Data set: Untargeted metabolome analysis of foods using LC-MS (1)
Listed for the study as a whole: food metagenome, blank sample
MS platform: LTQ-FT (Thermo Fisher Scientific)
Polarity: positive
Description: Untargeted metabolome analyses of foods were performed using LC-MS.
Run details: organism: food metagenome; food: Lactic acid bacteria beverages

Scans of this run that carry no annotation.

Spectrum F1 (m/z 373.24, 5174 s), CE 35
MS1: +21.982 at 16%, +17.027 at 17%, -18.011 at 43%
mass=146.955;height=4
mass=167.076;height=3
mass=211.122;height=3
mass=265.102;height=13
mass=273.256;height=4
mass=279.266;height=17
mass=281.256;height=11
mass=282.900;height=3
mass=284.986;height=4
mass=299.212;height=4
mass=301.349;height=2
mass=311.327;height=4
mass=313.130;height=3
mass=319.282;height=3
mass=321.164;height=3
mass=323.756;height=2
mass=327.021;height=6
mass=339.677;height=3
mass=355.232;height=100
mass=356.213;height=5
mass=358.000;height=3
mass=364.303;height=7

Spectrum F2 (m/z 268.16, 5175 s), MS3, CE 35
mass=212.135;height=100
mass=252.070;height=7

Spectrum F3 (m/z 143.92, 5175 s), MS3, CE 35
mass=125.998;height=100

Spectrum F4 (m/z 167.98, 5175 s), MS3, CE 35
mass=80.980;height=5
mass=97.842;height=25
mass=110.070;height=76
mass=121.824;height=5
mass=125.979;height=100
mass=127.063;height=3
mass=137.909;height=40
mass=140.353;height=6
mass=150.128;height=66

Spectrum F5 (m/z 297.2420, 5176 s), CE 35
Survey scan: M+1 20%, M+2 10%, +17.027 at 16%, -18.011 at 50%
mass=110.970;height=2
mass=159.060;height=2
mass=165.066;height=3
mass=197.055;height=6
mass=211.097;height=2
mass=225.021;height=3
mass=233.096;height=2
mass=239.136;height=12
mass=242.907;height=7
mass=251.311;height=4
mass=255.309;height=5
mass=257.168;height=2
mass=261.061;height=10
mass=279.171;height=100

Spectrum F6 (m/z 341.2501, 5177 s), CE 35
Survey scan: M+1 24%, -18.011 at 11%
mass=247.279;height=2
mass=249.136;height=2
mass=294.252;height=3
mass=307.263;height=9
mass=325.209;height=100
mass=325.929;height=3

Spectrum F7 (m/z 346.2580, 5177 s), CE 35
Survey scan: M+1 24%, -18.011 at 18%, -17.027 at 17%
mass=112.839;height=10
mass=122.961;height=2
mass=127.010;height=17
mass=137.044;height=9
mass=152.965;height=5
mass=178.979;height=5
mass=181.041;height=6
mass=187.056;height=10
mass=195.167;height=16
mass=209.213;height=4
mass=225.105;height=8
mass=235.241;height=9
mass=239.291;height=3
mass=243.269;height=18
mass=253.161;height=13
mass=268.827;height=18
mass=272.256;height=4
mass=279.273;height=83
mass=281.239;height=11
mass=287.210;height=3
mass=293.296;height=6
mass=297.062;height=13
mass=302.093;height=16
mass=310.200;height=20
mass=310.918;height=25
mass=314.895;height=19
mass=326.991;height=17
mass=328.210;height=100
mass=329.268;height=64

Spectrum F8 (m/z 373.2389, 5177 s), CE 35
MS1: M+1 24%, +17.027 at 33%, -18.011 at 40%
mass=119.034;height=5
mass=132.941;height=5
mass=137.103;height=7
mass=146.993;height=6
mass=154.925;height=3
mass=158.824;height=3
mass=170.875;height=4
mass=172.988;height=3
mass=187.047;height=3
mass=229.108;height=4
mass=243.228;height=3
mass=265.322;height=6
mass=266.101;height=8
mass=273.300;height=8
mass=274.103;height=6
mass=279.228;height=31
mass=281.231;height=33
mass=283.053;height=30
mass=285.167;height=11
mass=301.194;height=10
mass=308.758;height=2
mass=311.338;height=8
mass=325.292;height=3
mass=337.220;height=23
mass=338.243;height=7
mass=355.319;height=100
mass=356.258;height=4
mass=363.808;height=8
mass=364.666;height=4

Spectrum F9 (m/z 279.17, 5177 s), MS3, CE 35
mass=80.792;height=5
mass=95.021;height=8
mass=97.020;height=9
mass=107.155;height=5
mass=109.148;height=16
mass=114.899;height=12
mass=120.906;height=11
mass=147.159;height=14
mass=154.903;height=3
mass=159.135;height=9
mass=168.958;height=9
mass=175.003;height=11
mass=177.118;height=9
mass=181.385;height=4
mass=183.260;height=18
mass=203.184;height=11
mass=215.277;height=17
mass=221.352;height=40
mass=233.305;height=13
mass=237.168;height=12
mass=243.395;height=15
mass=261.247;height=100
mass=270.064;height=5

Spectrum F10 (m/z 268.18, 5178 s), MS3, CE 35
mass=212.041;height=100
mass=252.320;height=6

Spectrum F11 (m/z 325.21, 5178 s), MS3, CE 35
mass=95.058;height=6
mass=102.759;height=4
mass=119.040;height=2
mass=121.132;height=4
mass=131.065;height=2
mass=143.152;height=6
mass=168.874;height=3
mass=170.992;height=14
mass=178.955;height=3
mass=183.252;height=3
mass=185.169;height=11
mass=198.146;height=3
mass=199.437;height=3
mass=204.905;height=3
mass=223.027;height=2
mass=224.989;height=6
mass=227.049;height=6
mass=230.951;height=2
mass=244.886;height=3
mass=247.153;height=16
mass=249.167;height=5
mass=255.328;height=3
mass=261.102;height=5
mass=271.049;height=7
mass=279.252;height=5
mass=281.089;height=5
mass=283.183;height=4
mass=289.393;height=7
mass=297.155;height=11
mass=307.396;height=100

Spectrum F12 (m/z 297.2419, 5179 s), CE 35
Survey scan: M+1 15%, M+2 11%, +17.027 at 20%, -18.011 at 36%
mass=114.993;height=3
mass=165.116;height=2
mass=171.078;height=2
mass=182.996;height=5
mass=197.120;height=5
mass=211.217;height=4
mass=225.183;height=5
mass=233.160;height=4
mass=237.177;height=4
mass=239.244;height=8
mass=243.086;height=13
mass=251.295;height=3
mass=253.235;height=3
mass=254.932;height=3
mass=257.103;height=3
mass=261.025;height=8
mass=279.191;height=100
mass=280.212;height=3
mass=287.973;height=2
